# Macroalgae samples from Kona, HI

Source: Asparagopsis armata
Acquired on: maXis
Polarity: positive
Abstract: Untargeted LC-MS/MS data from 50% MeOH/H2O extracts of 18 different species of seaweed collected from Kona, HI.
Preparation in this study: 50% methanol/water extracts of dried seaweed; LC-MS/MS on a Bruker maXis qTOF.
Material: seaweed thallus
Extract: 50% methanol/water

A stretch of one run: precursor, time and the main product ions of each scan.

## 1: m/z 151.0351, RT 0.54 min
(86.9932 | 100), (105.0036 | 74), (128.0192 | 57), (110.0085 | 43), (100.0247 | 24), (82.0139 | 21), (123.0139 | 21), (146.0292 | 20), (96.9882 | 17), (129.0204 | 13),
(87.9939 | 13), (118.0351 | 12), (106.0045 | 11), (88.9908 | 9), (107.0010 | 7), (111.0103 | 5), (83.0150 | 4), (130.0169 | 4), (147.0306 | 4), (112.0070 | 4),
(125.0125 | 3), (124.0154 | 3), (97.9902 | 3)

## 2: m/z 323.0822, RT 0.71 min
(161.0291 | 100), (133.0344 | 46), (175.0445 | 38), (155.0189 | 38), (187.0443 | 37), (173.0290 | 36), (151.0448 | 21), (231.0352 | 18), (162.0316 | 14), (129.0029 | 14),
(115.0240 | 14), (163.0275 | 12), (217.0544 | 12), (147.0134 | 11), (157.0341 | 9), (176.0472 | 8), (179.0398 | 8), (134.0357 | 7), (177.0437 | 7), (112.0507 | 7),
(135.0316 | 6), (131.0180 | 6), (189.0416 | 6), (149.0127 | 6), (249.0448 | 6), (188.0464 | 5), (174.0308 | 5), (139.0242 | 5), (145.0338 | 4), (201.0607 | 4),
(131.0017 | 4), (113.0089 | 4), (185.0296 | 4), (156.0203 | 4), (323.0830 | 4), (119.0194 | 4)

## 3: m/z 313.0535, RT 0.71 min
(187.0444 | 100), (175.0446 | 61), (133.0347 | 58), (151.0009 | 50), (155.0186 | 36), (173.0294 | 32), (169.0121 | 25), (151.0452 | 21), (152.9980 | 18), (115.0241 | 15),
(189.0423 | 13), (188.0466 | 12), (157.0340 | 12), (161.0279 | 10), (217.0547 | 10), (152.0022 | 10), (239.0160 | 10), (171.0095 | 9), (176.0452 | 9), (131.0166 | 8),
(156.0192 | 8), (134.0357 | 8), (177.0415 | 7), (190.9866 | 7), (174.0304 | 7), (221.0067 | 7), (84.9599 | 7), (131.0029 | 7), (136.0627 | 7), (185.0269 | 6),
(153.0417 | 6), (167.0185 | 6), (145.0337 | 5), (149.0119 | 5), (166.9940 | 5), (203.0398 | 5)

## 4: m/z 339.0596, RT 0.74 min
(131.0009 | 100), (149.0124 | 62), (167.0229 | 30), (203.0221 | 13), (98.9760 | 10), (84.9586 | 9), (191.0229 | 8), (182.9612 | 8), (256.0135 | 7), (210.0047 | 7),
(170.9980 | 7), (218.9826 | 7), (311.0620 | 7), (175.0454 | 6), (228.0261 | 6), (219.0184 | 6), (189.0060 | 6), (219.9909 | 5), (227.0239 | 5), (195.0195 | 5),
(339.0601 | 5), (190.9897 | 5), (128.9856 | 5), (140.0010 | 5), (161.0292 | 5), (201.0062 | 5), (221.0359 | 5), (230.9686 | 5), (112.9925 | 5), (132.0067 | 5),
(177.0245 | 5), (162.9959 | 4), (216.0297 | 4), (144.9830 | 4), (173.0138 | 4), (178.0188 | 4)

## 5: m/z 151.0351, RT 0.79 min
(86.9933 | 100), (105.0029 | 85), (128.0193 | 79), (110.0091 | 50), (100.0244 | 38), (135.0304 | 36), (123.0139 | 31), (82.0141 | 30), (146.0290 | 27), (87.9934 | 19),
(118.0353 | 16), (106.0040 | 15), (129.0198 | 13), (83.0151 | 11), (88.9915 | 11), (96.9874 | 10), (110.0348 | 10), (124.0150 | 9), (111.0094 | 8), (128.0449 | 6),
(128.9855 | 5), (148.0278 | 5), (131.0191 | 5), (84.0160 | 5), (125.0108 | 4), (110.9753 | 4), (101.0277 | 4), (112.0069 | 4), (107.0018 | 4), (130.0179 | 4)

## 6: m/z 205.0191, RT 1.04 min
(86.0969 | 100), (132.1014 | 54), (110.9751 | 29), (98.9932 | 27), (128.9852 | 18), (105.0045 | 18), (174.9875 | 15), (136.0604 | 14), (117.0015 | 12), (149.0282 | 12),
(205.0198 | 11), (166.8652 | 10), (131.0182 | 10), (146.9948 | 9), (156.9744 | 9), (86.9922 | 8), (119.0033 | 8), (159.0124 | 8), (193.0016 | 7), (187.0015 | 7),
(150.9826 | 6), (150.8900 | 6), (103.0238 | 6), (169.0025 | 6), (133.1029 | 6), (113.0071 | 6), (133.0347 | 6), (165.0064 | 5), (133.0149 | 5), (102.0100 | 5),
(104.9011 | 5), (118.0336 | 5), (158.9720 | 5), (135.0507 | 5), (84.9593 | 5), (99.9801 | 5)

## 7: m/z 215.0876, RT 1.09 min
(132.0505 | 100), (114.0402 | 82), (150.0610 | 76), (160.0456 | 58), (98.0451 | 40), (142.0350 | 27), (133.0518 | 15), (147.0376 | 12), (134.0481 | 11), (152.0589 | 10),
(178.0556 | 10), (116.0374 | 9), (115.0412 | 9), (151.0627 | 8), (136.0615 | 8), (165.0487 | 8), (129.0278 | 7), (161.0474 | 7), (99.0469 | 6), (100.0434 | 5),
(129.9947 | 4), (162.0429 | 4)

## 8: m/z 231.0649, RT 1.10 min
(84.9601 | 100), (158.0117 | 33), (176.0229 | 28), (102.9704 | 13), (136.0616 | 12), (194.0338 | 9), (150.0178 | 7), (130.0166 | 4), (159.0150 | 4), (150.8899 | 4),
(142.0861 | 3), (136.9296 | 3)

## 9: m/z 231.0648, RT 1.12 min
(84.9601 | 100), (158.0119 | 31), (176.0235 | 29), (194.0336 | 10), (102.9706 | 9), (136.0615 | 8), (132.0513 | 4), (132.0053 | 3), (150.8887 | 3)

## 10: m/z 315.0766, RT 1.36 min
(97.0288 | 100), (137.0456 | 86), (152.0560 | 27), (118.8803 | 23), (120.8791 | 15), (129.1002 | 9), (136.0597 | 6), (98.0329 | 5), (201.0885 | 5), (86.0959 | 4),
(128.0352 | 4), (84.0443 | 4)

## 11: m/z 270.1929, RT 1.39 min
(152.0566 | 100), (137.0456 | 95), (135.0300 | 20), (110.0359 | 11), (153.0418 | 7), (138.0500 | 6), (153.0588 | 6), (119.0358 | 3)

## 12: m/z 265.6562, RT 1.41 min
(152.0564 | 100), (135.0308 | 20), (137.0472 | 18), (153.0408 | 8), (110.0342 | 4), (86.0970 | 4)

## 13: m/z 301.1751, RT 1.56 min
(176.0575 | 100), (152.0567 | 49), (255.9831 | 47), (113.0471 | 46), (137.0450 | 34), (257.9798 | 30), (177.0641 | 17), (95.0603 | 13), (110.0719 | 12), (265.9648 | 12),
(110.0332 | 11), (153.0403 | 9), (135.0329 | 9), (112.0875 | 9), (86.0951 | 8), (204.0524 | 8), (286.1511 | 8), (115.0879 | 7), (95.0374 | 7), (155.0823 | 7),
(239.9522 | 7), (181.0975 | 7), (134.0436 | 6), (128.9839 | 6), (158.0944 | 5)

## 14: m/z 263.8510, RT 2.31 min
(136.9465 | 100), (138.9444 | 87), (119.9208 | 56), (121.9200 | 54), (172.0614 | 36), (216.0500 | 33), (119.0350 | 30), (227.9965 | 18), (164.0320 | 15), (184.0045 | 12),
(202.0188 | 7), (137.0447 | 7), (138.0165 | 7), (136.0403 | 6), (246.0061 | 6), (185.0023 | 6), (120.0471 | 5)

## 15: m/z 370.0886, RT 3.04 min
(192.0399 | 100), (220.0367 | 28), (238.0450 | 20), (148.0503 | 11), (193.0452 | 8), (202.0278 | 6), (239.0479 | 3), (197.1306 | 3)

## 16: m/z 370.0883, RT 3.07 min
(192.0399 | 100), (220.0344 | 36), (238.0456 | 23), (148.0495 | 15), (193.0432 | 10), (202.0234 | 7), (221.0367 | 5), (129.1017 | 5), (86.0958 | 3)

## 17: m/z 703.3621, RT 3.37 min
(199.1438 | 100), (171.1489 | 62), (703.3629 | 41), (202.0819 | 41), (406.1577 | 37), (214.1187 | 34), (505.2240 | 33), (298.2121 | 23), (412.2551 | 19), (416.1789 | 18),
(292.1135 | 18), (301.1507 | 18), (317.1105 | 16), (388.1468 | 16), (399.1513 | 15), (174.0875 | 13), (203.0655 | 13), (499.2879 | 12), (614.3168 | 11), (488.1987 | 11),
(200.1483 | 10), (205.0826 | 9), (313.1889 | 9), (487.2173 | 9), (184.0725 | 9), (274.1029 | 9), (686.3362 | 9), (389.1310 | 8), (169.0957 | 8), (186.1226 | 8),
(283.1402 | 8), (407.1597 | 7), (400.2267 | 7), (172.1515 | 7), (506.2263 | 7), (253.1902 | 6)

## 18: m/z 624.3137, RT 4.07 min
(622.0287 | 100), (184.0733 | 12), (540.0064 | 11), (477.9887 | 4), (558.0180 | 3)

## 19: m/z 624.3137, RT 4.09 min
(622.0286 | 100), (184.0733 | 14), (540.0061 | 11), (477.9889 | 4), (558.0165 | 4)

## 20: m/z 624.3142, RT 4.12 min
(622.0287 | 100), (540.0067 | 11), (184.0730 | 10), (477.9904 | 4), (558.0153 | 3)

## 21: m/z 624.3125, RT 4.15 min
(622.0293 | 100), (540.0069 | 11), (184.0733 | 10), (477.9901 | 4), (558.0182 | 4)

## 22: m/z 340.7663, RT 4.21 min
(212.8363 | 100), (214.8347 | 46), (184.8412 | 36), (210.8383 | 28), (183.1119 | 23), (186.8389 | 23), (241.8392 | 12), (120.0800 | 9), (86.0979 | 7), (182.8446 | 6),
(138.0899 | 6), (243.8355 | 6), (129.1019 | 5), (121.0637 | 5), (84.0452 | 5), (155.1164 | 5), (132.1023 | 5), (134.9242 | 4), (197.0777 | 4), (184.0719 | 4),
(108.9105 | 4), (339.1402 | 4), (84.0816 | 4), (253.1409 | 4), (132.9268 | 3)

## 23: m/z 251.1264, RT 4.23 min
(120.8781 | 100), (118.8808 | 92), (212.8366 | 70), (214.8334 | 45), (184.8409 | 39), (210.8371 | 36), (182.8439 | 23), (186.8390 | 20), (161.9035 | 9), (108.9125 | 8),
(159.9080 | 7), (106.9145 | 7), (177.9199 | 5), (86.0969 | 5), (179.9154 | 5), (143.0848 | 5), (240.8274 | 4), (129.1021 | 4), (242.8352 | 4), (117.0670 | 4),
(133.0649 | 4)

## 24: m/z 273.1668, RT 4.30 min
(273.1663 | 100), (271.1517 | 13), (129.1027 | 4), (255.9590 | 4), (155.0844 | 3)

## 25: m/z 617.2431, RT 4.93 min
(495.1817 | 100), (494.1746 | 42), (540.0051 | 38), (422.1533 | 34), (496.1849 | 26), (617.2421 | 21), (477.9926 | 13), (363.1432 | 13), (389.1919 | 11), (558.0160 | 11),
(475.9925 | 11), (455.9879 | 10), (376.1502 | 10), (393.9725 | 10), (184.0737 | 9), (423.1555 | 8), (497.1805 | 6), (330.1018 | 6), (413.9735 | 6), (331.9508 | 5),
(450.1849 | 5), (436.1722 | 5), (435.1657 | 5), (555.2301 | 4), (615.3318 | 4), (391.2099 | 4), (351.9633 | 3), (331.1063 | 3), (451.1943 | 3), (415.9770 | 3),
(364.1429 | 3), (377.1462 | 3)

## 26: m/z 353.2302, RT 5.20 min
(353.2288 | 100), (351.2141 | 10), (143.0852 | 9), (145.1035 | 9), (133.1013 | 8), (105.0687 | 8), (95.0500 | 7), (141.0700 | 7), (135.0793 | 6), (165.0907 | 6),
(117.0715 | 6), (121.0646 | 6), (163.1123 | 6), (199.1109 | 6), (173.0937 | 6), (95.0870 | 5), (86.0950 | 5), (137.0972 | 5), (131.0847 | 5), (177.1257 | 5),
(147.0806 | 5), (147.1170 | 5), (119.0822 | 5), (155.0858 | 5), (189.1266 | 4)

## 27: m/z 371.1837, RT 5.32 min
(371.1840 | 100), (369.1654 | 43), (147.1160 | 39), (353.1685 | 37), (191.0661 | 36), (143.0863 | 35), (355.1859 | 35), (105.0698 | 34), (131.0825 | 33), (133.1001 | 30),
(137.0981 | 29), (129.0697 | 29), (143.0474 | 25), (120.0531 | 24), (117.0698 | 23), (121.1024 | 22), (93.0704 | 21), (187.1090 | 21), (81.0718 | 21), (207.0982 | 20),
(179.1061 | 20), (269.1122 | 19), (119.0853 | 19), (84.0821 | 18), (150.0647 | 18), (192.0729 | 18), (121.0645 | 18), (291.1233 | 18)

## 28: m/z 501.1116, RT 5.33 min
(501.1111 | 100), (373.1982 | 83), (184.0738 | 25), (374.1989 | 23), (371.1841 | 17), (355.1909 | 16), (499.0930 | 16), (229.1190 | 12), (189.0891 | 7), (147.0779 | 7),
(217.1158 | 6), (387.1809 | 6), (181.0864 | 6), (261.1102 | 6), (499.1628 | 6), (187.1400 | 6), (133.0990 | 5), (236.1607 | 5), (375.2122 | 5), (111.0459 | 5)

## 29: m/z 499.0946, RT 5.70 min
(373.1992 | 100), (499.0932 | 87), (371.1842 | 53), (355.1891 | 28), (184.0731 | 28), (243.0988 | 19), (191.0675 | 18), (371.0121 | 17), (369.1706 | 16), (372.1848 | 15),
(375.0069 | 13), (497.0775 | 12), (353.1682 | 11), (374.2043 | 11), (192.0760 | 10), (131.0834 | 10), (261.1120 | 9), (183.1178 | 8), (207.0624 | 8), (231.0958 | 7),
(497.2372 | 7), (133.0651 | 6), (303.1322 | 6), (245.1172 | 6), (273.1498 | 6), (185.0745 | 6), (208.0669 | 6), (205.0782 | 6), (313.1761 | 6), (337.2738 | 6),
(244.1060 | 5)

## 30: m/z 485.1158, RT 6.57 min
(485.1142 | 100), (357.2024 | 52), (155.0100 | 26), (483.0990 | 24), (358.2083 | 22), (355.1882 | 19), (184.0724 | 11), (287.1240 | 11), (341.2094 | 6), (483.3027 | 6),
(243.1007 | 5), (191.1031 | 5), (483.3549 | 5), (191.0694 | 5), (356.1835 | 5), (231.0999 | 5)
